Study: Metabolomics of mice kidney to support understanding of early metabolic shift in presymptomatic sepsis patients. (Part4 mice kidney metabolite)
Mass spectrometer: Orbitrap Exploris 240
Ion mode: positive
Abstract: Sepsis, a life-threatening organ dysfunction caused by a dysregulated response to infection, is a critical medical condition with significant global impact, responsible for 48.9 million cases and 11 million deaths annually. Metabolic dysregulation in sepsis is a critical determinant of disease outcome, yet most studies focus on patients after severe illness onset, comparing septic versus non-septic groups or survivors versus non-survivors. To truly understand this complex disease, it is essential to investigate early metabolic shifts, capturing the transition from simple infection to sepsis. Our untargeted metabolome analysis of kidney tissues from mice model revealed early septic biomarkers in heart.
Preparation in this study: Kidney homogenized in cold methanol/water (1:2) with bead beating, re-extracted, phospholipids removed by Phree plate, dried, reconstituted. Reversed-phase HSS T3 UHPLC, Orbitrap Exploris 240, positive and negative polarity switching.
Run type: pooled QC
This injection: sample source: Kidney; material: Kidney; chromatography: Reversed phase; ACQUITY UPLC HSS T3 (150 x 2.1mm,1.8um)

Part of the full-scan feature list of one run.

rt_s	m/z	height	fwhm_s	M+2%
370	368.229	1.3e6	3	-
370	387.296	1.1e6	3	-
370	527.780	8.6e5	3	-
370	510.261	8.3e5	3	-
370	417.235	7.8e5	3	-
370	257.173	6.4e5	3	-
370	336.232	6.0e5	3	-
370	400.202	6.0e5	3	-
370	130.086	6.0e5	3	-
370	433.243	5.9e5	3	-
370	72.081	4.9e5	3	-
370	241.658	4.9e5	3	-
370	283.129	4.7e5	4	-
370	483.315	4.5e5	2	-
370	482.309	4.2e5	3	-
370	714.342	4.0e5	3	-
370	251.137	2.9e5	5	-
370	671.351	2.6e5	3	-
370	443.754	2.6e5	3	-
370	478.245	2.4e5	3	-
370	312.153	9.4e5	5	-
370	554.797	9.0e5	3	-
370	269.147	8.5e5	3	-
370	487.324	6.6e5	3	-
370	370.200	6.1e5	3	-
370	827.408	5.9e5	3	-
370	621.058	5.9e5	3	-
370	574.617	5.1e5	3	-
370	613.885	4.2e5	3	-
370	535.796	4.2e5	3	-
370	201.123	3.5e5	5	-
370	563.623	3.3e5	3	-
370	575.768	3.2e5	3	-
370	199.058	3.2e5	6	-
370	638.373	2.6e5	3	-
371	117.055	1.0e6	4	-
371	497.233	1.0e6	3	-
371	475.251	9.6e5	3	-
371	192.069	6.0e5	2	-
371	434.257	5.7e5	3	-
